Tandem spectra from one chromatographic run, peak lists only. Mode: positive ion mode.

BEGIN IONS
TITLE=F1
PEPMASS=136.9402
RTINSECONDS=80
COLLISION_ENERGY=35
50.2521 81
51.7400 82
51.7647 81
59.4885 83
62.3345 100
65.5935 83
71.4040 84
72.5166 81
81.0701 84
110.1932 74
122.0178 83
128.6879 75
END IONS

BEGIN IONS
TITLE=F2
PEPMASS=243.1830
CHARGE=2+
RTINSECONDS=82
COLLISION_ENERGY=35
62.0605 13
67.0546 2
81.0704 17
84.0813 11
95.0860 3
102.0919 100
103.0952 4
123.1174 27
128.1076 4
243.1839 34
302.1975 32
303.2008 4
424.3076 6
END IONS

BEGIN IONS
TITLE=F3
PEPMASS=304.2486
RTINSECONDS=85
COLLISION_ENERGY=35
58.0656 29
91.0548 100
212.2384 32
END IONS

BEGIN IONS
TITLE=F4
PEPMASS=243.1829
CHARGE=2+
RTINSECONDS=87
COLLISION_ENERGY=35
60.2488 4
62.0604 9
62.9244 4
67.0546 5
67.0612 4
81.0704 18
84.0810 13
88.1814 4
90.9041 4
94.9300 5
102.0919 100
103.0443 4
123.1174 28
128.1071 7
130.2998 4
132.1748 4
177.3431 4
191.7427 4
194.2960 4
210.7759 4
243.1839 36
256.6815 4
294.2238 4
302.1973 30
424.3097 5
463.0206 4
479.1587 5
END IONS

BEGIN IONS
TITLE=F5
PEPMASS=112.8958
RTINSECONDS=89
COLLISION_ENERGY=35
67.0948 29
88.8628 31
109.9782 33
112.8961 100
END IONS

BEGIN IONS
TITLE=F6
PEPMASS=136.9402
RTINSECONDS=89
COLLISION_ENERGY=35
72.8862 83
81.0703 100
107.1211 96
END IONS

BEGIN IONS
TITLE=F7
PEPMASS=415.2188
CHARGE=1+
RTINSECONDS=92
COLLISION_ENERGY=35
96.9803 8
109.0316 10
111.8971 8
112.8961 28
114.8934 26
119.0861 18
130.8263 8
233.0254 8
276.1959 8
415.2204 100
END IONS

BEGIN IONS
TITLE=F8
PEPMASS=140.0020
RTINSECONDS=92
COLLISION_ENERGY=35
54.9990 100
55.9855 84
94.0620 90
102.9486 81
119.8423 80
END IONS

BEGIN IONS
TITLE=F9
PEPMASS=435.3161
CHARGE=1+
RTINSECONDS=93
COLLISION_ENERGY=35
59.0608 100
67.0951 8
112.8962 42
147.1333 7
149.0240 8
182.0384 8
221.0437 8
418.2643 8
END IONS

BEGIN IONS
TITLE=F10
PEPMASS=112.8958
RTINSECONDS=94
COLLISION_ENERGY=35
62.8294 28
67.2918 25
73.1468 28
83.6833 32
92.4090 30
95.4669 28
112.8961 100
END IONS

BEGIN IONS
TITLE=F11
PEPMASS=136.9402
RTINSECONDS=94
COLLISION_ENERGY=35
59.9731 90
95.0208 100
124.1614 92
END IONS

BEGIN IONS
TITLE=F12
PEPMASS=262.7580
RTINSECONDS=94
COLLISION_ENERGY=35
58.0736 5
59.0494 10
60.9184 5
108.9851 5
112.8963 100
114.8935 47
123.1275 6
145.9963 6
197.1032 5
200.2017 11
206.8899 6
208.9321 7
END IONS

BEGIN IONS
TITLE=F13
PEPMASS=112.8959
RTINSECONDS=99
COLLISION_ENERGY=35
56.0304 28
70.9322 34
76.1067 33
86.9361 32
112.8964 100
END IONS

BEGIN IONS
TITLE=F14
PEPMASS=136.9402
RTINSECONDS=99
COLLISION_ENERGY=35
65.0892 100
81.0702 95
END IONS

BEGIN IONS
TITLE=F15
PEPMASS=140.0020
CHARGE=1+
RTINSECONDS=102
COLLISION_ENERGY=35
69.0339 100
76.0114 66
87.9506 77
107.9928 63
113.9400 69
127.9161 71
END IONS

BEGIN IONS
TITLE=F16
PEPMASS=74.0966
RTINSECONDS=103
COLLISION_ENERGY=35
74.0604 13
74.0968 100
END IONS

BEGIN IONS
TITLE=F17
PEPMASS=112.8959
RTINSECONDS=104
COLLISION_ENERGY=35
62.1192 38
67.8444 42
73.8458 39
74.3259 42
95.8646 36
112.8959 100
END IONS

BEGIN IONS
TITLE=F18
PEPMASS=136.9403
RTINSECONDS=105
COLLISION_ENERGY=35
61.0393 68
76.8731 82
81.0704 100
END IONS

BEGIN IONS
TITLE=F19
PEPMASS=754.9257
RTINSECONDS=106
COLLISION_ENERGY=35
62.0707 5
71.0068 4
112.8963 74
114.8937 26
117.9723 4
129.9229 100
130.9067 14
131.9204 36
132.9042 6
146.9493 6
147.9337 5
165.8995 7
218.9029 38
220.9002 54
222.8973 11
252.1555 5
271.9071 15
273.9037 28
275.9008 10
324.9098 20
326.9072 61
328.9044 42
330.9014 5
377.9136 12
379.9102 46
381.9080 42
383.9051 12
651.1269 4
714.2684 4
END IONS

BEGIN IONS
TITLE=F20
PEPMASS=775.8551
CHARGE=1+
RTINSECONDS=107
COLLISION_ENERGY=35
61.9998 7
71.0785 7
134.1116 8
149.0931 9
186.8289 94
188.8263 72
239.8323 72
241.8298 100
243.8269 24
292.8366 15
294.8329 28
296.8305 19
309.3675 9
345.8390 23
347.8364 41
349.8338 38
389.7385 9
398.8429 13
400.8409 37
402.8383 42
404.8347 15
456.3153 11
490.5837 10
521.7411 9
554.3273 9
757.4616 8
END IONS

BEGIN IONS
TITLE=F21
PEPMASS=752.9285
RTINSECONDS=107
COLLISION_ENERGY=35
55.9706 5
112.8963 83
114.8935 12
129.9229 100
130.9066 12
131.9202 22
147.9336 8
216.1585 6
218.9027 48
220.8996 44
224.1302 6
229.1772 6
271.9057 28
273.9037 21
324.9098 35
326.9070 62
328.9049 17
356.0198 6
377.9135 23
379.9105 62
381.9083 27
653.9431 7
END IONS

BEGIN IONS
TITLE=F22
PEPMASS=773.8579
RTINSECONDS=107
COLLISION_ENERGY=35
68.9750 14
105.1200 12
186.8289 100
188.8261 47
239.8323 90
241.8294 66
292.8356 17
294.8335 15
296.9485 14
345.8390 34
347.8369 56
349.8337 24
374.2838 13
398.2425 23
398.8432 23
400.8397 67
402.8377 18
490.1451 15
658.0473 14
735.4435 17
END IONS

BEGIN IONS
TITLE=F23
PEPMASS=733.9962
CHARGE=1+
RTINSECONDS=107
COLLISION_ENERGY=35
53.0563 2
55.9899 5
91.9669 72
93.9640 20
108.9935 100
109.9773 6
110.9907 34
112.8963 3
126.0198 6
128.0172 3
149.9819 2
149.9975 3
162.0352 2
197.9737 30
199.9706 43
201.9682 11
216.9978 4
250.9769 9
252.9739 18
254.9715 8
303.9806 27
305.9777 76
307.9749 47
309.9716 5
356.9625 2
356.9828 15
358.9577 4
358.9810 53
360.9785 55
362.9755 8
379.9128 3
497.6780 2
513.4274 3
516.3626 2
531.7233 2
721.6718 2
END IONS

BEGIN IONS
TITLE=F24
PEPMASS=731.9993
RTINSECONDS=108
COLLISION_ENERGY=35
55.9900 5
70.9599 2
87.1075 2
91.9669 65
93.9639 12
108.9935 100
109.9775 5
110.9906 19
126.0199 10
197.9736 42
199.9707 33
214.9996 2
216.9967 3
250.9767 15
252.9737 17
254.9717 4
303.9805 49
305.9776 67
307.9745 17
326.2950 3
356.9839 30
358.9812 68
360.9784 20
394.2078 3
426.7555 2
510.7310 2
539.0174 2
END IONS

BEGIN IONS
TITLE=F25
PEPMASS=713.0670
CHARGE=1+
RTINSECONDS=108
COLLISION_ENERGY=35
71.0375 15
73.0345 5
88.0641 41
90.0611 12
105.0906 3
107.0877 2
124.0406 2
126.0375 3
177.0442 57
179.0413 61
181.0383 14
194.0707 5
196.0680 5
230.0474 7
232.0447 11
234.0420 3
283.0512 40
285.0482 100
287.0453 52
289.0418 6
336.0544 11
338.0517 34
340.0487 30
342.0462 5
391.0553 5
393.0524 4
END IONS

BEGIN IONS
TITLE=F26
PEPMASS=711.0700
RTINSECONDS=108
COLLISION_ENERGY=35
71.0375 15
88.0641 50
90.0611 9
105.0906 4
124.0407 4
177.0442 75
179.0412 49
181.0381 4
194.0709 3
196.0674 2
230.0477 12
232.0453 8
234.0412 3
283.0511 63
285.0482 100
287.0453 26
336.0546 18
338.0515 34
340.0486 13
391.0545 4
393.0503 3
END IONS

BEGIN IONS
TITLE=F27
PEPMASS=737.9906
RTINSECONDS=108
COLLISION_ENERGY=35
54.0741 6
55.9902 7
72.0482 6
90.1158 6
91.9669 72
93.9640 49
101.8647 6
102.9491 6
108.9935 96
110.9907 68
126.0198 12
128.0172 8
195.0595 6
197.9735 25
199.9706 62
201.9675 43
223.9158 5
239.0939 6
252.9735 14
254.9711 23
274.2428 6
293.7720 6
303.9811 11
305.9774 64
307.9747 100
309.9719 53
311.9690 11
336.0546 8
337.1674 6
358.9811 27
360.9783 80
362.9756 60
364.9725 13
549.4868 29
623.5389 7
632.0529 6
END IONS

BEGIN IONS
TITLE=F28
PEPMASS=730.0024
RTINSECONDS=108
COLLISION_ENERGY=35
55.9899 4
91.9669 55
93.9640 6
108.8998 4
108.9935 100
109.9776 4
110.9903 7
114.1395 4
126.0199 12
131.0379 4
143.0413 4
172.9311 4
190.2460 4
197.9739 54
199.9709 20
210.9128 4
250.9770 17
252.9734 9
303.9806 86
305.9773 48
317.9862 4
356.9839 57
358.9810 50
445.0419 4
453.0355 5
559.6874 5
593.7470 4
END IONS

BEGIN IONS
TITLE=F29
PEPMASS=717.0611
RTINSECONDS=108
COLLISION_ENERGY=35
67.0547 4
71.0375 14
73.0344 8
81.0702 6
83.0860 4
88.0641 44
89.0600 4
90.0612 32
93.0701 3
95.0858 4
105.0908 4
126.0376 3
135.1176 3
177.0441 32
179.0412 87
181.0383 44
183.0350 5
198.0641 5
232.0446 9
234.0419 11
236.0380 4
283.0508 14
285.0482 72
287.0451 100
289.0423 51
291.0393 8
338.0522 16
340.0489 40
342.0458 25
344.0426 8
393.0521 6
395.0489 5
397.0460 3
411.3816 3
575.5048 24
576.5106 19
END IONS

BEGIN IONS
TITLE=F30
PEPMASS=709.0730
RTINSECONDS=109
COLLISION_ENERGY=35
71.0375 14
88.0641 40
90.0611 3
105.0905 4
124.0406 4
177.0442 75
179.0412 23
194.0705 5
230.0474 12
232.0449 4
283.0510 100
285.0482 57
336.0546 32
338.0513 27
389.0573 3
391.0548 5
460.0707 2
END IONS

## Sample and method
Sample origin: Vibrio cholerae
Mass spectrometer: Thermo Fusion Orbitrap
Method: hilic pos
Material: bacterial cells
Strain: N16961 background
Sample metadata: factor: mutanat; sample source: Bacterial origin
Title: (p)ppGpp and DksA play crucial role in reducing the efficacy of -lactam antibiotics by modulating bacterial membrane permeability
